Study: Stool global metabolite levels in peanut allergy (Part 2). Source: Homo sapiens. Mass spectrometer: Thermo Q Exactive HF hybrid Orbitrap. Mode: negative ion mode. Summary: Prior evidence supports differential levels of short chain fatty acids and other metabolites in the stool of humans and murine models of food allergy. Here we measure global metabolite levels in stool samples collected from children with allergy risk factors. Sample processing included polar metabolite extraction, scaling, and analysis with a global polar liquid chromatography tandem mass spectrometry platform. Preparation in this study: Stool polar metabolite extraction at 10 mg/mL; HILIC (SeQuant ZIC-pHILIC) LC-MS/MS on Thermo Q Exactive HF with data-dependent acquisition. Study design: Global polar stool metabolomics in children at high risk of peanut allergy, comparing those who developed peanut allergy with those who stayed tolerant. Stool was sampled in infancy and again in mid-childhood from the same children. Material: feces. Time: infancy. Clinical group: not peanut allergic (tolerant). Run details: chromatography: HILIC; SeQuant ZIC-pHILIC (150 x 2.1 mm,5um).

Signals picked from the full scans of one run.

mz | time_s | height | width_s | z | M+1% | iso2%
89.0081 | 1078 | 5.8e4 | 11 | - | - | -
94.9628 | 1079 | 4.2e4 | 11 | - | - | -
101.0234 | 1080 | 5.6e4 | 22 | - | - | -
87.0077 | 1083 | 6.4e4 | 88 | - | - | -
111.0192 | 1089 | 4.0e4 | 45 | - | - | -
89.0082 | 1091 | 5.6e4 | 14 | - | - | -
94.9627 | 1091 | 3.9e4 | 8 | - | - | -
317.1464 | 1092 | 8.0e4 | 26 | - | - | -
92.0206 | 1096 | 7.1e4 | 215 | - | - | -
89.0384 | 1097 | 5.7e4 | 10 | - | - | -
93.0003 | 1097 | 5.6e4 | 85 | - | - | -
91.0388 | 1097 | 5.3e4 | 11 | - | - | -
188.9389 | 1100 | 3.5e5 | 228 | - | - | -
262.9073 | 1102 | 4.6e4 | 87 | - | - | -
96.9763 | 1102 | 4.1e4 | 13 | - | - | -
121.0287 | 1103 | 1.4e5 | 106 | - | - | -
116.9277 | 1103 | 5.8e4 | 36 | - | - | -
89.0086 | 1105 | 4.8e4 | 16 | - | - | -
93.0178 | 1105 | 4.5e4 | 12 | - | - | -
105.9351 | 1107 | 4.6e4 | 42 | - | - | -
76.9689 | 1107 | 3.9e4 | 54 | - | - | -
89.0385 | 1108 | 5.7e4 | 17 | - | - | -
264.1466 | 1108 | 5.4e4 | 35 | 1 | 13 | -
334.8962 | 1109 | 6.5e4 | 199 | 1 | 4 | -
91.0389 | 1109 | 5.5e4 | 12 | - | - | -
122.9667 | 1115 | 2.2e5 | 80 | - | - | -
228.9316 | 1115 | 2.0e5 | 224 | - | - | -
162.9596 | 1115 | 1.9e5 | 228 | - | - | -
291.8950 | 1115 | 4.4e4 | 73 | - | - | -
134.9605 | 1116 | 6.9e4 | 146 | - | - | -
328.8790 | 1116 | 5.2e4 | 83 | - | - | -
400.8678 | 1117 | 5.2e4 | 84 | - | - | -
91.0389 | 1117 | 5.1e4 | 19 | - | - | -
117.0186 | 1118 | 4.5e4 | 23 | - | - | -
288.8866 | 1121 | 4.9e4 | 77 | - | - | -
222.9146 | 1125 | 1.1e5 | 214 | - | - | -
294.9036 | 1125 | 1.0e5 | 209 | - | - | -
87.0077 | 1125 | 6.0e4 | 148 | - | - | -
89.0385 | 1125 | 6.0e4 | 17 | - | - | -
156.9426 | 1126 | 2.1e5 | 201 | - | - | -
101.0234 | 1126 | 5.8e4 | 58 | - | - | -
394.8506 | 1127 | 4.9e4 | 81 | - | - | -
116.9277 | 1127 | 4.6e4 | 8 | - | - | -
93.0178 | 1131 | 4.5e4 | 22 | - | - | -
89.0382 | 1133 | 4.4e4 | 6 | - | - | -
96.9764 | 1133 | 3.9e4 | 21 | - | - | -
94.9919 | 1134 | 5.7e4 | 73 | - | - | -
116.9277 | 1134 | 4.3e4 | 12 | - | - | -
134.9604 | 1138 | 6.2e4 | 17 | - | - | -
145.0655 | 1147 | 4.8e4 | 8 | - | - | -
93.0179 | 1147 | 3.9e4 | 25 | - | - | -
89.0388 | 1148 | 6.2e4 | 9 | - | - | -
165.0551 | 1148 | 4.0e4 | 32 | - | - | -
89.0085 | 1150 | 5.4e4 | 6 | - | - | -
117.0185 | 1150 | 4.5e4 | 26 | - | - | -
115.0391 | 1150 | 4.0e4 | 16 | - | - | -
94.9632 | 1150 | 3.8e4 | 9 | - | - | -
145.1295 | 1152 | 8.8e4 | 10 | - | - | -
96.9591 | 1152 | 5.5e4 | 75 | - | - | -
230.0755 | 1154 | 1.5e5 | 29 | - | - | -
313.1857 | 1154 | 1.2e5 | 25 | 1 | 14 | -
171.1385 | 1154 | 6.9e4 | 151 | - | - | -
319.0632 | 1154 | 6.6e4 | 24 | - | - | -
105.9350 | 1154 | 4.5e4 | 29 | - | - | -
357.0267 | 1156 | 6.4e4 | 41 | - | - | -
91.0389 | 1156 | 5.9e4 | 53 | - | - | -
229.0803 | 1157 | 2.7e5 | 25 | 1 | 7 | -
185.0903 | 1157 | 2.6e5 | 25 | - | - | -
153.1118 | 1157 | 1.9e5 | 18 | - | - | -
291.0551 | 1157 | 8.6e4 | 30 | - | - | -
89.0081 | 1157 | 6.7e4 | 12 | - | - | -
419.1502 | 1157 | 4.7e4 | 22 | - | - | -
174.9855 | 1157 | 4.4e4 | 74 | - | - | -
135.0445 | 1157 | 4.1e4 | 41 | - | - | -
251.0624 | 1158 | 1.2e5 | 29 | - | - | -
111.0191 | 1158 | 4.3e4 | 26 | - | - | -
146.0946 | 1158 | 4.0e4 | 20 | - | - | -
145.1283 | 1159 | 1.1e5 | 12 | 1 | 4 | -
89.0383 | 1159 | 6.9e4 | 20 | - | - | -
219.0660 | 1162 | 7.4e4 | 27 | - | - | -
129.0550 | 1162 | 6.1e4 | 95 | - | - | -
76.9689 | 1162 | 4.1e4 | 17 | - | - | -
161.0450 | 1163 | 4.3e4 | 85 | - | - | -
285.0380 | 1163 | 4.2e4 | 42 | - | - | -
94.9627 | 1163 | 4.2e4 | 30 | - | - | -
117.0185 | 1165 | 4.2e4 | 18 | - | - | -
76.9689 | 1165 | 4.0e4 | 5 | - | - | -
88.0394 | 1168 | 1.4e5 | 75 | 1 | 2 | -
101.0235 | 1168 | 5.6e4 | 71 | - | - | -
96.9763 | 1168 | 4.2e4 | 20 | - | - | -
145.0665 | 1169 | 4.2e4 | 10 | - | - | -
98.0237 | 1169 | 4.0e4 | 29 | - | - | -
89.0388 | 1170 | 6.0e4 | 9 | - | - | -
143.1071 | 1172 | 2.2e5 | 338 | - | - | -
121.0287 | 1172 | 1.5e5 | 10 | - | - | -
115.0756 | 1172 | 1.4e5 | 228 | - | - | -
89.0079 | 1176 | 6.0e4 | 11 | - | - | -
105.9351 | 1177 | 4.3e4 | 36 | - | - | -
128.0346 | 1177 | 3.8e4 | 17 | - | - | -
117.0185 | 1177 | 3.8e4 | 10 | - | - | -
93.0178 | 1178 | 4.0e4 | 11 | - | - | -
92.0206 | 1182 | 7.4e4 | 255 | - | - | -
89.0387 | 1182 | 6.4e4 | 16 | - | - | -
93.0179 | 1183 | 4.2e4 | 13 | - | - | -
91.0386 | 1186 | 4.7e4 | 6 | - | - | -
121.0287 | 1188 | 1.6e5 | 77 | 1 | 7 | -
96.9764 | 1188 | 4.0e4 | 16 | - | - | -
94.9919 | 1192 | 7.8e4 | 49 | - | - | -
89.0083 | 1192 | 6.2e4 | 19 | - | - | -
89.0381 | 1195 | 5.5e4 | 7 | - | - | -
116.9277 | 1195 | 4.8e4 | 20 | - | - | -
91.0389 | 1196 | 5.1e4 | 16 | - | - | -
105.9351 | 1196 | 4.6e4 | 33 | - | - | -
93.0003 | 1199 | 6.7e4 | 120 | - | - | -
117.0185 | 1199 | 4.4e4 | 13 | - | - | -
89.0384 | 1203 | 6.2e4 | 13 | - | - | -
117.0186 | 1203 | 5.5e4 | 10 | - | - | -
94.9919 | 1208 | 7.2e4 | 15 | - | - | -
89.0388 | 1209 | 5.2e4 | 11 | - | - | -
93.0179 | 1213 | 4.4e4 | 9 | - | - | -
98.0238 | 1217 | 3.8e4 | 31 | - | - | -
129.0550 | 1218 | 4.9e4 | 41 | - | - | -
89.0381 | 1218 | 4.8e4 | 11 | - | - | -
131.0818 | 1218 | 4.8e4 | 13 | - | - | -
195.0858 | 1219 | 1.2e5 | 24 | - | - | -
172.9574 | 1223 | 1.9e5 | 364 | - | - | -
91.0389 | 1223 | 6.2e4 | 26 | - | - | -
93.0179 | 1225 | 3.8e4 | 14 | - | - | -
80.0107 | 1226 | 5.7e4 | 152 | - | - | -
89.0385 | 1229 | 6.2e4 | 15 | - | - | -
105.9351 | 1229 | 4.2e4 | 21 | - | - | -
117.0185 | 1230 | 4.1e4 | 16 | - | - | -
235.9533 | 1231 | 5.7e4 | 280 | - | - | -
89.0389 | 1233 | 5.4e4 | 8 | - | - | -
101.0234 | 1233 | 4.5e4 | 19 | - | - | -
94.9919 | 1235 | 9.0e4 | 28 | - | - | -
129.0551 | 1235 | 4.7e4 | 22 | 1 | 14 | -
89.0082 | 1238 | 6.3e4 | 40 | - | - | -
96.9764 | 1239 | 4.1e4 | 21 | - | - | -
89.0383 | 1240 | 6.1e4 | 9 | - | - | -
74.9927 | 1240 | 4.4e4 | 178 | - | - | -
94.9919 | 1242 | 1.1e5 | 14 | - | - | -
95.9791 | 1242 | 8.2e4 | 628 | - | - | -
88.0394 | 1243 | 1.1e5 | 26 | - | - | -
116.9277 | 1248 | 5.4e4 | 36 | - | - | -
129.0550 | 1251 | 5.1e4 | 12 | - | - | -
89.0084 | 1252 | 6.1e4 | 7 | - | - | -
105.9350 | 1254 | 4.2e4 | 33 | - | - | -
93.0179 | 1256 | 4.1e4 | 26 | - | - | -
101.0234 | 1257 | 4.4e4 | 28 | - | - | -
89.0087 | 1259 | 4.1e4 | 6 | - | - | -
89.0384 | 1263 | 6.2e4 | 24 | - | - | -
129.0549 | 1265 | 5.1e4 | 20 | - | - | -
96.9763 | 1267 | 3.9e4 | 5 | - | - | -
101.0234 | 1268 | 5.1e4 | 26 | - | - | -
105.9350 | 1269 | 4.3e4 | 27 | - | - | -
116.9277 | 1269 | 4.0e4 | 28 | - | - | -
89.0086 | 1271 | 4.9e4 | 8 | - | - | -
117.0185 | 1272 | 4.9e4 | 55 | - | - | -
143.1071 | 1276 | 1.8e5 | 383 | 1 | 7 | -
121.0287 | 1276 | 1.6e5 | 64 | 1 | 6 | -
88.0394 | 1276 | 1.1e5 | 61 | - | - | -
115.0756 | 1277 | 1.3e5 | 57 | - | - | -
89.0081 | 1281 | 6.9e4 | 23 | - | - | -
91.0389 | 1284 | 6.2e4 | 84 | - | - | -
96.9591 | 1289 | 3.9e4 | 67 | - | - | -
255.9006 | 1291 | 4.6e4 | 197 | - | - | -
134.9605 | 1294 | 7.6e4 | 159 | - | - | -
101.0234 | 1302 | 4.7e4 | 53 | - | - | -
116.0709 | 1304 | 1.6e5 | 53 | - | - | -
116.9277 | 1304 | 4.1e4 | 15 | - | - | -
89.0083 | 1305 | 6.8e4 | 24 | - | - | -
74.9927 | 1307 | 4.3e4 | 115 | - | - | -
89.0382 | 1307 | 4.3e4 | 8 | - | - | -
288.8866 | 1313 | 7.2e4 | 274 | - | - | -
117.0185 | 1313 | 4.1e4 | 24 | - | - | -
145.0976 | 1316 | 4.0e4 | 31 | - | - | -
89.0382 | 1320 | 5.6e4 | 5 | - | - | -
89.0084 | 1324 | 6.7e4 | 16 | - | - | -
96.9764 | 1326 | 4.1e4 | 24 | - | - | -
93.0179 | 1328 | 3.9e4 | 29 | - | - | -
91.0389 | 1329 | 5.9e4 | 21 | - | - | -
105.9351 | 1330 | 4.4e4 | 44 | - | - | -
88.0394 | 1332 | 1.2e5 | 21 | - | - | -
134.9605 | 1332 | 7.7e4 | 90 | - | - | -
166.0538 | 1333 | 1.1e5 | 677 | - | - | -
121.0287 | 1334 | 1.4e5 | 17 | - | - | -
235.9042 | 1334 | 4.2e4 | 236 | - | - | -
129.0550 | 1337 | 5.2e4 | 97 | - | - | -
89.0079 | 1339 | 6.4e4 | 14 | - | - | -
171.1386 | 1339 | 5.9e4 | 164 | 1 | 16 | -
115.0756 | 1341 | 1.1e5 | 14 | - | - | -
96.9763 | 1342 | 3.8e4 | 16 | - | - | -
89.0083 | 1343 | 6.8e4 | 17 | - | - | -
94.9631 | 1343 | 4.0e4 | 59 | - | - | -
117.0185 | 1346 | 4.4e4 | 30 | - | - | -
116.0708 | 1347 | 1.4e5 | 23 | - | - | -
88.0394 | 1347 | 8.9e4 | 16 | - | - | -
91.0389 | 1354 | 6.8e4 | 26 | - | - | -
89.0382 | 1354 | 6.2e4 | 8 | - | - | -
